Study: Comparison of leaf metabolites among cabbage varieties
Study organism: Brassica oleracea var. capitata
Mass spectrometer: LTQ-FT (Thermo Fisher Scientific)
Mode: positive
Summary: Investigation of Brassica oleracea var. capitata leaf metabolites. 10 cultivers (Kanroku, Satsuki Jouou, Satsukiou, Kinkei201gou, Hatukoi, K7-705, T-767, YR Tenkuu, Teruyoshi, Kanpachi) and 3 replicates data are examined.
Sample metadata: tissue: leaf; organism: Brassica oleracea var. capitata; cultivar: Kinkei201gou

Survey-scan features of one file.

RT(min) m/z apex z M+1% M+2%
32.61 241.074 1.2e4 - - -
32.64 541.280 2.6e4 - - -
32.64 852.559 1.1e4 - - -
32.68 266.235 6.6e3 - - -
32.71 315.093 1.2e4 - - -
32.71 1124.723 7.2e3 - - -
32.74 1020.495 1.6e4 - - -
32.77 709.445 7.7e3 - - -
32.81 249.206 1.9e4 - - -
32.81 239.212 7.2e3 - - -
32.84 376.042 5.1e4 - - -
32.84 142.097 1.2e4 - - -
32.84 609.235 9.4e3 - - -
32.84 379.044 7.7e3 - - -
32.84 810.954 7.5e3 - - -
32.84 811.441 6.9e3 - - -
32.87 1124.599 9.8e3 - - -
32.91 224.185 1.6e4 - - -
32.91 833.519 7.7e3 - - -
32.94 309.997 1.5e4 - - -
32.94 726.345 1.2e4 - - -
32.97 382.029 2.4e4 - - -
33.00 1102.622 1.2e4 - - -
33.04 608.267 8.1e3 - - -
33.04 1123.747 6.8e3 - - -
33.07 249.206 1.7e4 - - -
33.07 843.454 1.2e4 - - -
33.07 378.017 7.1e3 - - -
33.10 1147.756 9.5e3 - - -
33.10 223.498 7.6e3 - - -
33.14 142.097 1.4e4 - - -
33.14 551.331 6.9e3 - - -
33.17 812.419 1.2e4 - - -
33.17 612.289 1.2e4 - - -
33.17 552.353 8.7e3 - - -
33.20 378.039 5.2e4 - - -
33.27 541.281 2.7e4 - - -
33.27 249.206 1.9e4 - - -
33.27 309.997 1.4e4 - - -
33.27 609.235 8.8e3 - - -
33.27 391.284 6.8e3 - - -
33.30 308.000 1.7e4 - - -
33.34 236.185 1.1e4 - - -
33.34 379.044 7.5e3 - - -
33.34 685.449 7.0e3 - - -
33.37 726.472 7.4e3 - - -
33.40 316.284 3.2e4 - - -
33.44 266.232 4.9e4 - - -
33.44 382.029 2.5e4 - - -
33.44 235.184 1.5e4 - - -
33.44 198.185 1.2e4 - - -
33.47 223.501 8.7e3 - - -
33.51 1146.753 1.3e4 - - -
33.61 610.273 1.8e4 - - -
33.61 380.037 1.7e4 - - -
33.61 224.185 1.6e4 - - -
33.64 541.614 1.0e4 - - -
33.67 608.267 9.8e3 - - -
33.67 727.330 8.3e3 - - -
33.67 709.445 7.0e3 - - -
33.70 833.518 1.1e4 - - -
33.74 249.206 1.7e4 - - -
33.77 382.029 2.6e4 - - -
33.84 316.282 2.7e4 - - -
33.84 316.278 2.2e4 - - -
33.84 308.000 2.0e4 - - -
33.84 249.206 1.4e4 - - -
33.84 380.040 1.1e4 - - -
33.84 1104.704 1.1e4 - - -
33.84 726.345 1.0e4 - - -
33.84 811.440 7.4e3 - - -
33.84 419.315 7.4e3 - - -
33.84 378.017 6.7e3 - - -
33.87 612.208 2.8e4 1 40 -
33.87 843.454 2.3e4 1 49 -
33.87 726.377 1.7e4 - - -
33.87 142.097 1.0e4 - - -
33.87 559.340 7.9e3 - - -
33.87 685.448 6.7e3 - - -
33.90 266.232 4.7e4 - - -
33.90 540.928 8.8e3 - - -
33.93 1495.781 1.6e4 - - -
33.93 1126.685 1.1e4 - - -
33.93 381.031 9.8e3 - - -
33.97 1121.731 1.9e4 - - -
33.97 545.943 1.1e4 - - -
33.97 1120.652 7.8e3 - - -
33.97 810.954 6.4e3 - - -
34.00 819.414 9.9e3 - - -
34.00 611.213 9.3e3 - - -
34.00 1147.756 8.3e3 - - -
34.07 470.357 3.3e4 - - -
34.07 728.523 1.2e4 - - -
34.10 493.116 2.0e4 - - -
34.10 224.185 1.5e4 - - -
34.10 609.234 7.3e3 - - -
34.13 308.000 1.3e4 - - -
34.17 811.902 1.5e4 - - -
34.20 315.093 1.2e4 - - -
34.20 101.071 7.9e3 - - -
34.20 239.211 7.3e3 - - -
34.23 1119.649 1.8e4 - - -
34.23 380.041 1.2e4 - - -
34.26 726.325 2.2e4 - - -
34.26 1004.499 1.7e4 - - -
34.26 380.037 1.6e4 - - -
34.26 469.339 1.4e4 - - -
34.26 1125.608 7.5e3 - - -
34.30 726.345 1.0e4 1 65 -
34.30 223.504 9.4e3 - - -
34.33 640.285 9.2e3 - - -
34.33 1124.724 8.4e3 - - -
34.33 835.516 7.6e3 - - -
34.40 819.415 1.1e4 - - -
34.40 378.017 7.5e3 - - -
34.43 493.116 1.3e4 - - -
34.43 1119.765 7.0e3 - - -
34.47 727.328 8.0e3 - - -
34.50 382.029 2.6e4 - - -
34.50 612.288 1.1e4 - - -
34.50 1146.753 9.4e3 - - -
34.50 540.604 9.2e3 - - -
34.54 241.074 1.1e4 - - -
34.54 810.454 1.1e4 - - -
34.57 235.185 6.7e3 - - -
34.60 926.468 2.7e4 - - -
34.60 495.114 2.5e4 - - -
34.60 315.093 1.3e4 - - -
34.64 609.291 4.7e4 - - -
34.64 1118.794 7.4e3 - - -
34.67 308.000 2.2e4 - - -
34.67 931.429 2.1e4 - - -
34.67 1123.718 1.1e4 - - -
34.67 382.037 7.3e3 - - -
34.67 609.235 6.9e3 - - -
34.70 377.047 8.0e3 - - -
34.70 811.439 6.8e3 - - -
34.74 1126.687 1.3e4 - - -
34.74 228.195 1.3e4 - - -
34.74 376.021 1.0e4 - - -
34.74 1032.533 9.3e3 - - -
34.74 834.408 8.6e3 - - -
34.74 378.019 6.7e3 - - -
34.77 249.206 1.6e4 - - -
34.77 810.956 7.0e3 - - -
34.81 1020.495 1.8e4 - - -
34.81 236.177 6.9e3 - - -
34.84 315.093 1.7e4 - - -
34.84 379.045 8.8e3 - - -
34.84 609.235 6.5e3 - - -
34.87 685.467 6.3e3 - - -
34.91 597.326 1.1e4 - - -
34.91 835.489 6.3e3 - - -
34.94 812.419 1.2e4 - - -
34.94 579.270 8.3e3 - - -
34.97 228.196 3.1e4 - - -
35.01 228.190 6.3e3 - - -
35.04 726.473 8.4e3 - - -
35.07 318.298 2.6e4 - - -
35.07 318.293 2.1e4 - - -
35.07 224.185 1.5e4 - - -
35.07 1120.649 7.3e3 - - -
35.10 580.368 6.5e3 - - -
35.14 308.000 1.8e4 - - -
35.14 249.206 1.3e4 - - -
35.14 469.347 9.8e3 - - -
35.14 573.487 8.9e3 - - -
35.14 1101.764 6.4e3 - - -
35.17 712.501 1.1e4 - - -
35.17 241.074 1.0e4 - - -
35.20 266.232 4.4e4 - - -
35.24 470.357 3.6e4 - - -
35.24 853.562 9.5e3 - - -
35.24 697.480 8.3e3 - - -
35.24 381.026 7.0e3 - - -
35.27 381.035 2.9e4 - - -
35.27 309.997 1.6e4 - - -
35.27 810.955 1.0e4 - - -
35.27 709.447 8.6e3 - - -
35.30 671.463 1.6e4 - - -
35.30 545.942 9.0e3 - - -
35.37 612.290 1.0e4 - - -
35.37 389.111 8.6e3 - - -
35.40 382.029 2.8e4 - - -
35.40 726.377 1.1e4 - - -
35.40 379.043 1.0e4 - - -
35.40 376.021 7.3e3 - - -
35.44 235.185 9.5e3 - - -
35.44 391.284 6.9e3 - - -
35.47 1139.568 7.3e3 - - -
35.50 640.286 1.0e4 - - -
35.50 142.097 9.9e3 - - -
35.54 224.185 1.2e4 - - -
35.54 685.467 7.8e3 - - -
35.57 541.272 6.5e3 - - -
35.60 266.232 4.3e4 - - -
35.60 315.093 1.7e4 - - -
35.60 249.206 1.5e4 - - -
35.60 382.037 6.8e3 - - -
35.63 609.236 1.1e4 - - -
